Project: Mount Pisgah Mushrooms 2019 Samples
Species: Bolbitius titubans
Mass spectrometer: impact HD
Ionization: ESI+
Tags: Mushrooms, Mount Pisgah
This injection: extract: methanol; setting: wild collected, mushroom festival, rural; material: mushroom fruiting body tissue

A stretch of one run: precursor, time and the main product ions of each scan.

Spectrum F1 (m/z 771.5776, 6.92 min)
629.5509 [100]; 630.5532 [39]; 184.0522 [26]; 194.9832 [16]; 768.5431 [16]; 627.5259 [15]; 575.5049 [13]; 163.9851 [13]; 605.5412 [10]; 631.5573 [10]; 337.2640 [8]; 603.5358 [8]; 604.5416 [7]; 725.4998 [6]

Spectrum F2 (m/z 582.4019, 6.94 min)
582.4022 [100]; 173.1322 [4]; 579.4469 [3]; 537.5330 [3]; 282.2646 [2]; 299.2959 [2]; 580.4503 [2]; 283.2690 [2]; 171.0810 [2]; 300.2877 [1]; 538.5284 [1]; 579.2107 [1]; 122.0697 [1]; 579.3442 [1]

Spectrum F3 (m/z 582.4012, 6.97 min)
582.4003 [100]; 299.2950 [6]; 281.2817 [4]; 537.5330 [4]; 282.2657 [4]; 566.4463 [3]; 173.1347 [3]; 123.0891 [3]; 442.2658 [3]; 117.0638 [2]; 579.3589 [2]; 133.0769 [2]; 155.0812 [2]; 538.5395 [2]

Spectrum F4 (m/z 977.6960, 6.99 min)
977.6954 [100]; 806.5764 [14]; 975.6864 [12]; 807.5712 [10]; 575.5008 [9]; 747.4904 [9]; 623.5002 [8]; 146.9566 [7]; 378.1389 [6]; 380.1513 [6]; 780.5601 [6]; 781.5624 [6]; 665.4574 [5]; 597.4896 [5]

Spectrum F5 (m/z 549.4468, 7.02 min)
549.4460 [100]; 547.4586 [3]; 547.3834 [2]; 296.2434 [2]; 547.3071 [2]; 123.0525 [1]; 101.0397 [1]; 282.2661 [1]; 546.4507 [1]; 181.0656 [1]; 445.2721 [1]

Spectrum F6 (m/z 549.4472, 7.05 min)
549.4462 [100]; 547.3715 [77]; 547.4738 [61]; 296.2477 [51]; 298.3368 [43]; 546.3927 [40]; 105.0420 [35]; 546.4395 [33]; 282.2649 [32]; 223.0486 [31]; 205.0693 [27]; 132.0737 [26]; 221.0996 [26]; 125.0751 [26]

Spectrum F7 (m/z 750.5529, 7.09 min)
750.5524 [100]; 606.5400 [1]

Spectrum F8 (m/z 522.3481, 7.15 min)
184.0522 [100]; 253.0271 [30]; 123.0529 [27]; 193.0678 [25]; 461.1993 [22]; 149.1070 [21]; 519.3321 [21]; 124.9742 [20]; 104.0779 [19]; 520.4300 [18]

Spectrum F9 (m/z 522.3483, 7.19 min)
184.0525 [100]; 520.2552 [26]; 123.0539 [21]; 519.3569 [20]; 519.3228 [20]; 463.2165 [19]; 163.0905 [18]; 179.0532 [16]; 339.1675 [15]

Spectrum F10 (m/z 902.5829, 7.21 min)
599.5038 [100]; 600.5082 [43]; 305.9706 [13]; 188.0692 [8]; 601.5052 [8]; 818.5543 [6]; 263.2222 [6]; 575.5021 [5]; 900.6888 [5]; 788.5224 [5]; 220.0194 [4]; 304.0641 [4]; 184.0520 [4]

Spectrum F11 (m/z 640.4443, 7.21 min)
640.4454 [100]; 173.1314 [7]; 237.2054 [4]; 294.2312 [4]; 131.0566 [3]; 117.0630 [2]; 115.0845 [2]; 637.4704 [2]; 449.4254 [2]; 381.2623 [2]; 367.2868 [2]; 266.2316 [2]; 295.2317 [1]; 382.2631 [1]

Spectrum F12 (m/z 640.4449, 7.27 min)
640.4462 [100]; 131.0555 [6]; 367.2885 [4]; 449.4319 [4]; 115.0852 [4]; 185.1122 [3]; 310.2967 [2]; 638.6114 [2]; 637.5466 [2]; 638.4961 [2]; 638.5383 [2]; 409.2708 [2]; 637.4540 [2]; 311.2845 [2]

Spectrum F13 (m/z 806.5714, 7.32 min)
146.9573 [100]; 184.0520 [84]; 806.5714 [60]; 747.4949 [60]; 623.5002 [59]; 621.4860 [27]; 748.5007 [26]; 206.0002 [23]; 624.5040 [22]; 745.4794 [19]; 804.5478 [18]; 207.9789 [18]; 601.5203 [17]; 717.4501 [14]

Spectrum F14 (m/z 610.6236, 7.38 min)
310.3001 [100]; 282.2670 [97]; 327.3265 [57]; 299.2938 [53]; 565.5629 [44]; 281.2815 [41]; 309.3143 [36]; 283.2714 [22]; 566.5672 [18]; 328.3296 [16]; 311.3010 [14]; 300.2961 [13]; 607.4699 [7]; 149.1090 [4]

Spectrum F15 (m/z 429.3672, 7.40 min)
165.0686 [100]; 177.0690 [20]; 429.3672 [19]; 163.0896 [17]; 149.0730 [12]; 427.2937 [11]; 191.0846 [10]; 219.1230 [10]; 205.0999 [9]; 166.0712 [8]; 137.0699 [7]; 247.1519 [6]; 83.0548 [5]; 204.0958 [5]

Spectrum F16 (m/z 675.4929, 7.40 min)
575.5006 [100]; 675.4951 [71]; 576.5082 [38]; 673.5111 [15]; 95.0546 [11]; 577.5107 [11]; 239.2203 [10]; 263.2205 [9]; 533.4540 [8]; 121.0743 [8]; 435.2786 [8]; 154.9872 [7]; 657.4816 [7]; 337.2597 [7]

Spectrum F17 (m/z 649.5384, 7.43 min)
649.5375 [100]; 647.5160 [4]; 647.4396 [3]; 123.0548 [2]; 105.0438 [1]; 646.5314 [1]; 646.5786 [1]; 211.0766 [1]; 137.0706 [1]; 647.3840 [1]; 588.5469 [1]; 395.2873 [1]; 310.2990 [1]; 352.2482 [1]

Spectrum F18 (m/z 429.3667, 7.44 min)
165.0684 [100]; 205.1029 [18]; 177.0689 [17]; 429.3677 [15]; 163.0887 [15]; 191.0869 [14]; 166.0713 [12]; 149.0732 [9]; 219.1194 [7]; 137.0717 [6]; 233.1354 [6]; 187.0907 [5]; 204.0905 [5]; 189.1091 [5]

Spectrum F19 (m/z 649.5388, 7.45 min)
649.5397 [100]; 647.5136 [14]; 251.1080 [7]; 123.0881 [6]; 109.0358 [5]; 341.1991 [5]; 589.4573 [5]; 646.4598 [5]; 76.0411 [4]; 647.9437 [4]; 278.1992 [4]; 107.0574 [4]; 633.3953 [4]

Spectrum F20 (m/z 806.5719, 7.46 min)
184.0530 [100]; 146.9581 [92]; 806.5720 [78]; 747.4974 [53]; 623.5004 [48]; 205.9996 [33]; 621.4867 [27]; 624.5045 [23]; 804.5536 [22]; 748.5002 [20]; 717.4515 [19]; 601.5207 [18]; 575.5048 [16]; 603.5306 [14]

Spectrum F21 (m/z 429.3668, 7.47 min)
165.0685 [100]; 177.0698 [19]; 191.0870 [18]; 163.0892 [16]; 205.1039 [14]; 429.3657 [14]; 166.0725 [13]; 149.0718 [10]; 219.1202 [9]; 175.0911 [6]; 137.0708 [6]; 135.0546 [4]

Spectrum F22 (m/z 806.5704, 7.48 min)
184.0526 [100]; 146.9570 [65]; 806.5707 [53]; 623.4998 [46]; 747.4977 [41]; 205.9991 [20]; 624.5074 [19]; 748.5054 [18]; 575.5047 [17]; 601.5185 [17]; 621.4834 [16]; 804.5441 [13]; 622.4928 [12]; 717.4463 [11]

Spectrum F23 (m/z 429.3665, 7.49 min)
165.0685 [100]; 163.0892 [20]; 177.0692 [18]; 191.0865 [17]; 205.1034 [14]; 429.3663 [14]; 166.0716 [14]; 149.0723 [10]; 137.0705 [7]; 219.1196 [7]; 175.0898 [6]; 177.1058 [5]; 109.0728 [4]; 201.1077 [4]

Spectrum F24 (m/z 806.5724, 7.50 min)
184.0522 [100]; 146.9581 [55]; 806.5696 [52]; 623.4979 [41]; 747.4979 [32]; 206.0000 [25]; 621.4835 [21]; 624.5036 [20]; 601.5195 [16]; 748.5062 [13]; 599.5051 [13]; 804.5583 [12]; 745.4845 [12]; 575.4983 [11]

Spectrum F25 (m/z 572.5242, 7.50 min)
282.2657 [100]; 300.2793 [59]; 554.5085 [56]; 264.2543 [43]; 555.5164 [25]; 536.5026 [23]; 252.2542 [14]; 283.2686 [13]; 95.0545 [13]; 265.2352 [13]; 301.2774 [12]; 270.2621 [12]; 81.0383 [10]; 570.4406 [10]

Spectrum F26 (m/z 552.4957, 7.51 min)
262.2382 [100]; 263.2416 [21]; 250.2365 [16]; 280.2503 [15]; 550.6263 [7]; 516.4737 [5]; 251.2400 [4]

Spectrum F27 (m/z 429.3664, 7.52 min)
165.0683 [100]; 163.0891 [19]; 205.1033 [18]; 191.0868 [15]; 149.0717 [15]; 177.0694 [15]; 166.0711 [12]; 429.3680 [11]; 219.1205 [8]; 175.0911 [5]; 173.1104 [4]

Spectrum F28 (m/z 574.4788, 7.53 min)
574.4781 [100]; 282.2702 [7]; 181.0650 [6]; 334.2270 [6]; 123.0127 [6]; 105.0396 [5]; 571.4328 [5]; 571.4940 [4]; 132.0742 [4]; 101.0397 [4]; 572.3271 [4]; 277.2134 [4]; 109.0716 [3]; 119.0588 [3]

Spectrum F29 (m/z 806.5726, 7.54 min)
184.0516 [100]; 146.9574 [61]; 806.5720 [48]; 623.5016 [45]; 747.4933 [41]; 621.4849 [23]; 624.5067 [22]; 804.5532 [21]; 601.5189 [21]; 206.0011 [21]; 748.4998 [19]; 575.5013 [17]; 717.4519 [13]; 719.4572 [10]

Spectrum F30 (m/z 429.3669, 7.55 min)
165.0686 [100]; 163.0887 [22]; 191.0862 [18]; 429.3685 [18]; 149.0717 [16]; 177.0696 [14]; 166.0716 [13]; 205.1037 [12]; 219.1215 [10]; 427.2975 [7]; 189.1060 [6]; 201.1084 [6]; 401.3356 [5]; 137.0707 [5]

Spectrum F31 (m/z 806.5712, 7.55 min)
184.0526 [100]; 146.9572 [70]; 806.5686 [70]; 623.4996 [64]; 747.4961 [54]; 205.9987 [24]; 601.5175 [21]; 624.5058 [21]; 621.4882 [20]; 575.5039 [20]; 804.5593 [17]; 748.5039 [16]; 717.4437 [15]; 622.4882 [11]

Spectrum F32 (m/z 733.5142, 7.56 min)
575.5021 [100]; 576.5052 [41]; 577.5100 [11]; 731.5959 [10]; 263.2207 [9]; 154.9860 [8]; 474.3775 [7]; 597.4850 [7]; 637.4834 [6]; 730.5825 [6]; 239.2178 [6]; 184.0534 [5]; 123.0890 [5]; 337.2614 [5]

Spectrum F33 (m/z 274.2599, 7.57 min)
274.2588 [100]; 256.2496 [12]; 230.1224 [6]; 91.0233 [6]; 106.0562 [5]; 149.0457 [5]; 88.0440 [5]; 233.1126 [5]; 148.0600 [5]; 105.0398 [4]; 255.2434 [4]; 129.0412 [4]; 145.0744 [4]; 218.0852 [4]

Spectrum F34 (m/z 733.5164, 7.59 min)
575.5014 [100]; 576.5073 [39]; 731.5912 [15]; 577.5113 [10]; 95.0553 [10]; 474.3708 [7]; 637.4813 [7]; 313.2601 [6]; 337.2633 [6]; 239.2231 [5]; 597.4903 [5]; 154.9871 [5]; 333.1935 [5]; 730.5743 [5]

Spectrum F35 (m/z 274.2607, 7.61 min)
274.2598 [100]; 256.2476 [20]; 257.2531 [12]; 88.0454 [12]; 191.0636 [11]; 106.0570 [9]; 102.0625 [8]; 272.1306 [6]

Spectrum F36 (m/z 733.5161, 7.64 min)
575.5023 [100]; 576.5059 [44]; 731.5987 [14]; 577.5147 [12]; 239.2200 [9]; 474.3736 [8]; 335.2050 [8]; 597.4875 [6]; 263.2215 [5]; 730.5931 [5]; 162.9562 [5]; 245.2107 [5]; 638.4877 [5]; 637.4897 [4]

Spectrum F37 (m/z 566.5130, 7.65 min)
276.2548 [100]; 277.2568 [21]; 272.2445 [12]; 259.2269 [10]; 294.2654 [9]; 310.2994 [7]; 368.3078 [7]; 282.2665 [7]; 530.4911 [4]; 147.0916 [4]; 97.0724 [4]

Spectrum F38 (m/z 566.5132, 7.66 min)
276.2543 [100]; 277.2573 [25]; 272.2433 [12]; 294.2657 [10]; 259.2273 [9]; 368.3067 [8]; 96.0509 [5]; 310.2993 [4]; 147.0925 [4]; 108.0523 [4]; 530.4886 [4]; 135.0906 [4]

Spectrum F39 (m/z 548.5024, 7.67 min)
276.2550 [100]; 277.2577 [27]; 259.2268 [17]; 294.2655 [14]; 272.2438 [12]; 264.2506 [7]; 545.4033 [6]; 295.2689 [6]; 368.3060 [5]; 135.0910 [4]

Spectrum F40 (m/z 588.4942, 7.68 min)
588.4943 [100]; 123.0537 [1]; 348.2368 [1]; 137.0700 [1]; 123.0150 [1]; 109.0714 [1]; 307.1784 [1]; 585.4745 [1]; 570.4931 [1]; 209.0571 [1]; 337.2629 [1]; 296.2760 [1]; 585.5311 [1]; 115.0474 [1]

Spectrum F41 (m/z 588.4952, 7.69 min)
588.4922 [100]; 193.0626 [4]; 348.2357 [3]; 209.0651 [3]; 586.4517 [3]; 105.0413 [3]; 318.1612 [3]; 349.2315 [3]; 585.4574 [3]; 570.5063 [2]; 334.2282 [2]; 111.0531 [2]; 529.3854 [2]; 586.5339 [2]

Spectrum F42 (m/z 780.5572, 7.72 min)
184.0526 [100]; 780.5518 [13]; 146.9572 [12]; 207.9783 [9]; 597.4882 [9]; 721.4834 [8]; 575.5024 [7]; 185.0552 [4]

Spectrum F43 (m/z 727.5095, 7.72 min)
727.5104 [100]; 685.4404 [12]; 626.5188 [11]; 575.5052 [9]; 725.5911 [9]; 604.5383 [9]; 173.1324 [6]; 724.5031 [6]; 725.5101 [6]; 686.4352 [5]; 686.4627 [5]; 333.1928 [5]; 231.1805 [3]; 120.9386 [3]

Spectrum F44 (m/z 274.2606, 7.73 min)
274.2615 [100]; 256.2480 [11]; 106.0575 [10]; 218.0898 [9]; 88.0443 [7]; 155.0617 [6]; 230.1231 [6]; 254.2296 [6]; 117.0410 [6]; 205.0808 [5]; 148.0640 [5]; 218.1505 [5]; 204.0718 [4]

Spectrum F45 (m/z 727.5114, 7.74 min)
727.5095 [100]; 685.4346 [15]; 724.5046 [13]; 725.5856 [12]; 626.5217 [9]; 604.5385 [8]; 173.1303 [8]; 686.4394 [7]; 725.5350 [6]; 115.0833 [6]; 575.4994 [5]; 333.1950 [5]; 585.4954 [3]; 627.5251 [2]

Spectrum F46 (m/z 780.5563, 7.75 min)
184.0520 [100]; 780.5555 [12]; 597.4839 [11]; 146.9576 [9]; 721.4783 [8]; 207.9790 [8]; 575.5040 [8]

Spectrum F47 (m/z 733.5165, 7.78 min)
575.5034 [100]; 576.5060 [51]; 731.5974 [34]; 335.2112 [14]; 597.4895 [10]; 577.5115 [10]; 730.5809 [8]; 154.9860 [8]; 474.3707 [8]; 637.4788 [7]; 377.3081 [7]; 162.9554 [6]; 109.0726 [6]; 313.2622 [6]

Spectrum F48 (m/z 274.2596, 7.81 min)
274.2606 [100]; 256.2475 [17]; 88.0432 [6]; 254.2320 [5]; 106.0581 [5]; 230.1212 [4]; 218.0898 [4]

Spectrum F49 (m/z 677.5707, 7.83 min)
677.5695 [100]; 195.1191 [4]; 675.5540 [3]; 576.5111 [3]; 139.0494 [1]; 109.0749 [1]; 151.1262 [1]; 167.1206 [1]; 123.0902 [1]; 577.5051 [1]; 675.4319 [1]; 559.4979 [1]; 125.0677 [1]; 558.4764 [1]

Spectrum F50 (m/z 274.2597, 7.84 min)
274.2601 [100]; 256.2479 [15]; 88.0430 [10]; 106.0585 [10]; 152.0585 [6]; 205.0836 [5]; 184.9582 [4]; 203.0686 [3]

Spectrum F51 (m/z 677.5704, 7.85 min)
677.5704 [100]; 675.5574 [1]; 576.5091 [1]; 109.0724 [1]; 195.1197 [1]; 675.4129 [1]

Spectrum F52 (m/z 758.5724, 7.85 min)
184.0524 [100]; 756.5292 [11]; 757.0344 [10]; 575.5018 [7]; 758.5682 [6]; 185.0555 [6]

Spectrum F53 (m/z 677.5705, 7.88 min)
677.5709 [100]; 675.5483 [20]; 576.5046 [8]; 577.5134 [4]; 674.5007 [3]; 675.4557 [3]; 163.1245 [2]; 591.2821 [2]; 135.0919 [2]; 121.0744 [1]; 105.0416 [1]; 137.0672 [1]; 184.9589 [1]; 419.2125 [1]

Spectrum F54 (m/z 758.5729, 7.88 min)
184.0523 [100]; 756.5322 [23]; 757.0314 [20]; 575.5022 [9]; 758.5718 [9]; 185.0565 [6]; 603.5361 [4]

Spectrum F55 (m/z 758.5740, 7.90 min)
184.0525 [100]; 756.5316 [28]; 757.0336 [22]; 575.5013 [7]; 758.5741 [7]; 185.0569 [5]; 603.5320 [4]

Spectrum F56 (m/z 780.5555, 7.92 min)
184.0529 [100]; 597.4836 [13]; 146.9574 [13]; 780.5546 [11]; 207.9803 [10]; 721.4759 [10]; 575.5023 [7]; 598.4872 [6]; 720.6536 [5]; 777.6566 [5]; 185.0571 [5]; 86.0647 [4]

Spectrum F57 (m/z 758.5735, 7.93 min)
184.0522 [100]; 756.5309 [33]; 757.0334 [27]; 758.5693 [9]; 575.5026 [9]; 185.0561 [6]; 603.5342 [4]

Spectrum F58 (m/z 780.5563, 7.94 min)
184.0528 [100]; 146.9579 [13]; 721.4857 [11]; 780.5524 [11]; 597.4893 [10]; 575.5032 [9]; 207.9788 [8]; 598.4901 [6]; 777.6624 [5]; 720.6509 [5]; 185.0564 [5]

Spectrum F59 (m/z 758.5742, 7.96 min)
184.0521 [100]; 756.5311 [28]; 757.0337 [21]; 575.5002 [9]; 758.5710 [8]; 185.0555 [6]; 603.5302 [5]

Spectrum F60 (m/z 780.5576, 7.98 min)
184.0525 [100]; 597.4850 [15]; 146.9569 [14]; 780.5585 [13]; 207.9799 [12]; 575.5019 [10]; 739.4293 [8]; 721.4794 [8]; 722.4861 [6]; 185.0551 [6]; 777.6526 [6]; 598.4932 [5]

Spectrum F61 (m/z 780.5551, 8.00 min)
184.0524 [100]; 780.5548 [15]; 146.9575 [12]; 597.4833 [12]; 721.4821 [11]; 575.5051 [8]; 207.9796 [7]; 739.4366 [5]; 598.4896 [5]; 759.4661 [5]; 185.0578 [4]

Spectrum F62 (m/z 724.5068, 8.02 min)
623.3881 [100]; 625.5192 [73]; 567.3215 [62]; 120.9378 [45]; 624.3882 [43]; 685.4386 [43]; 603.5321 [41]; 626.5207 [40]; 149.0727 [38]; 623.4979 [37]; 363.1669 [25]; 686.4416 [24]; 511.2564 [23]; 568.3295 [20]

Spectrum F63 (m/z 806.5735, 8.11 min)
184.0528 [100]; 146.9581 [86]; 806.5668 [72]; 623.5004 [61]; 747.4954 [61]; 748.4990 [31]; 624.5109 [27]; 621.4865 [24]; 206.0001 [24]; 804.5562 [21]; 602.5250 [21]; 575.5048 [17]; 622.4931 [17]; 601.5224 [17]

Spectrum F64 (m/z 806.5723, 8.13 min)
146.9571 [100]; 184.0520 [86]; 806.5694 [78]; 623.5020 [57]; 747.4971 [46]; 601.5243 [31]; 804.5599 [28]; 624.5040 [25]; 748.4929 [24]; 205.9978 [18]; 621.4875 [17]; 749.5077 [14]; 622.4908 [14]; 602.5250 [13]

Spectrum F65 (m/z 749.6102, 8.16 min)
749.6084 [100]; 353.2221 [46]; 605.5369 [17]; 746.4836 [16]; 690.6418 [15]; 747.4797 [10]; 747.6326 [9]; 747.5833 [9]; 354.2253 [9]; 365.2239 [6]; 746.6201 [6]; 120.9381 [4]; 184.9624 [4]; 462.1990 [4]

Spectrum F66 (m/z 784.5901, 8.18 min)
184.0526 [100]; 207.9797 [7]; 784.5841 [6]; 185.0577 [6]; 781.5510 [5]

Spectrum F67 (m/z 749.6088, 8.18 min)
749.6104 [100]; 353.2211 [50]; 746.4821 [14]; 747.5891 [12]; 605.5358 [11]; 747.4871 [11]; 690.6376 [8]; 354.2273 [7]; 691.6387 [6]; 575.5039 [6]; 746.6436 [5]; 462.2003 [4]; 746.5881 [4]; 747.4425 [3]

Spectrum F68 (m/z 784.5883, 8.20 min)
184.0520 [100]; 784.5876 [7]; 781.5559 [7]; 207.9781 [6]; 185.0554 [5]; 782.5602 [5]; 146.9578 [4]

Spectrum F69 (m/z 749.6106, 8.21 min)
749.6083 [100]; 353.2209 [42]; 746.4764 [15]; 605.5417 [12]; 746.6253 [12]; 747.6348 [12]; 747.5826 [8]; 747.4798 [7]; 604.5378 [7]; 354.2216 [7]; 365.2186 [5]; 461.1968 [4]; 649.5190 [4]; 613.4802 [3]

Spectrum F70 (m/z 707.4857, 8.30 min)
705.5999 [100]; 639.4979 [89]; 640.4987 [48]; 551.3262 [43]; 607.3903 [38]; 163.9840 [35]; 569.4520 [27]; 663.4559 [24]; 495.2653 [23]; 608.3931 [18]; 547.4653 [16]; 120.9393 [14]; 570.4586 [12]; 664.4537 [12]

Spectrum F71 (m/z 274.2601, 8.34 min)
274.2602 [100]; 256.2469 [15]; 106.0557 [12]; 102.0632 [10]; 88.0441 [10]; 191.0676 [9]; 117.0417 [6]; 230.2297 [5]; 230.1210 [5]; 105.0407 [4]; 123.0873 [3]; 233.1154 [3]; 232.1015 [3]; 257.2527 [3]

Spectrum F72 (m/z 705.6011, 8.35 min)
705.6031 [100]; 639.4969 [41]; 640.4973 [14]; 551.3239 [12]; 495.2656 [6]; 607.3866 [6]; 703.5939 [5]; 663.4548 [5]; 702.5606 [4]; 163.9874 [3]; 569.4426 [3]; 552.3447 [3]; 641.5088 [3]; 547.4691 [2]

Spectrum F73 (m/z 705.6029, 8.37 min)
705.6022 [100]; 551.3220 [7]; 607.3942 [6]; 639.4913 [5]; 663.4562 [5]; 495.2580 [5]; 640.4969 [4]; 163.9861 [4]; 703.5779 [4]; 552.3340 [3]; 547.4746 [2]; 664.4569 [2]; 667.4351 [2]; 702.5464 [2]

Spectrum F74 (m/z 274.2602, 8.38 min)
274.2602 [100]; 256.2491 [19]; 88.0447 [10]; 191.0639 [8]; 106.0556 [7]; 102.0625 [6]; 218.0905 [6]; 91.0244 [5]; 70.0306 [4]; 86.0281 [4]; 254.2304 [4]; 117.0415 [4]; 257.2517 [3]; 212.2119 [3]

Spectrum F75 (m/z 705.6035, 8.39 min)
705.6021 [100]; 663.4525 [16]; 551.3239 [15]; 607.3939 [15]; 495.2595 [13]; 608.3965 [6]; 703.5701 [5]; 702.5530 [4]; 552.3280 [4]; 439.1984 [4]; 664.4632 [3]; 496.2654 [2]; 163.9877 [2]; 665.4608 [2]

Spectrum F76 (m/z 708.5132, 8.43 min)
607.3897 [100]; 551.3260 [95]; 663.4539 [95]; 495.2627 [80]; 608.3942 [53]; 552.3302 [48]; 664.4564 [42]; 496.2661 [27]; 439.2004 [16]; 705.6002 [11]; 665.4600 [10]; 609.3970 [9]; 553.3300 [7]; 163.9863 [5]

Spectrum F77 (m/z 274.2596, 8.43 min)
274.2596 [100]; 256.2467 [17]; 102.0623 [5]; 88.0437 [5]; 257.2498 [4]; 254.2339 [4]; 230.1272 [4]; 106.0560 [3]; 162.0279 [3]; 191.0672 [3]; 179.0626 [2]

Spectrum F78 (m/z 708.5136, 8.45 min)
607.3904 [100]; 551.3262 [96]; 663.4541 [80]; 495.2627 [74]; 608.3942 [49]; 664.4579 [40]; 552.3289 [40]; 496.2671 [23]; 665.4612 [10]; 439.1978 [9]; 609.3960 [9]; 553.3343 [8]; 497.2711 [5]; 440.2021 [4]

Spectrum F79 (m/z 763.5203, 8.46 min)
101.0414 [100]; 184.0523 [17]; 163.9863 [17]; 603.5339 [11]; 625.5184 [11]; 102.0444 [9]; 723.4972 [8]; 760.4604 [7]; 761.6064 [7]; 102.0979 [6]; 104.0787 [6]; 575.5022 [6]; 100.0832 [6]; 185.0542 [5]

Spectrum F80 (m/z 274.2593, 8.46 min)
274.2597 [100]; 256.2496 [14]; 88.0438 [10]; 106.0566 [9]; 117.0405 [7]; 100.0454 [6]; 254.2320 [5]; 70.0336 [4]; 161.0774 [3]

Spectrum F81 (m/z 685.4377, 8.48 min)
685.4374 [100]; 547.4716 [1]

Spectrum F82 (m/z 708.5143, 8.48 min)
607.3915 [100]; 551.3268 [96]; 495.2625 [80]; 663.4547 [76]; 608.3948 [44]; 664.4582 [40]; 552.3302 [35]; 496.2667 [25]; 439.1973 [12]; 609.3972 [10]; 665.4636 [9]; 553.3337 [6]; 497.2684 [5]

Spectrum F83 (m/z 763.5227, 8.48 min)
101.0413 [100]; 603.5352 [12]; 163.9846 [11]; 184.0515 [10]; 625.5118 [9]; 104.0778 [9]; 102.0974 [6]; 760.4695 [6]; 102.0431 [6]; 723.5007 [5]; 575.5009 [5]; 761.4570 [4]

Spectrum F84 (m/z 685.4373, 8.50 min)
685.4373 [100]; 547.4706 [1]

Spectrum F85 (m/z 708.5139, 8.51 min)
551.3266 [100]; 607.3903 [99]; 663.4547 [81]; 495.2626 [78]; 608.3942 [47]; 664.4577 [43]; 552.3298 [39]; 496.2663 [25]; 439.1973 [11]; 665.4620 [10]; 609.3962 [8]; 553.3323 [7]; 497.2710 [5]

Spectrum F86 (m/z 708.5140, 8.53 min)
551.3262 [100]; 607.3903 [93]; 495.2625 [90]; 663.4550 [74]; 664.4581 [41]; 552.3298 [40]; 608.3942 [40]; 496.2658 [29]; 439.1976 [15]; 665.4604 [9]; 609.3976 [8]; 553.3342 [7]; 497.2688 [5]; 440.2024 [4]

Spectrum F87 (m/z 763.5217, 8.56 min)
101.0414 [100]; 625.5160 [11]; 184.0529 [10]; 163.9858 [10]; 603.5361 [9]; 104.0783 [8]; 120.9387 [7]; 102.0459 [6]; 761.6094 [6]; 723.5018 [5]; 102.0986 [5]; 760.4637 [4]

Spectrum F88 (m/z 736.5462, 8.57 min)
575.5018 [100]; 461.2032 [73]; 733.4651 [53]; 733.5989 [46]; 474.3772 [44]; 734.6162 [39]; 74.0635 [29]; 459.1841 [29]; 124.9117 [28]; 576.5031 [27]; 597.4870 [26]; 162.9526 [26]; 495.2674 [26]; 607.3909 [24]

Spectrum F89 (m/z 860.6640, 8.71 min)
860.6659 [100]; 273.2209 [2]; 299.1839 [1]; 271.2022 [1]; 858.6935 [1]; 166.0797 [1]; 653.4108 [1]; 857.6406 [1]; 857.5425 [1]; 274.2241 [1]; 496.3141 [1]; 603.3586 [1]; 695.4802 [1]; 790.7387 [1]

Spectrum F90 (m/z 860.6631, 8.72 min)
860.6647 [100]; 273.2175 [2]; 559.5159 [1]; 299.1885 [1]; 857.7200 [1]; 271.2019 [1]; 579.4384 [1]; 858.7116 [1]; 789.5294 [1]; 858.6499 [1]; 303.2181 [1]; 857.6649 [1]; 560.5214 [1]; 631.4794 [1]

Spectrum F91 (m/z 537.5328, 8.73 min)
282.2654 [100]; 299.2917 [24]; 281.2813 [18]; 283.2693 [18]; 300.2936 [5]
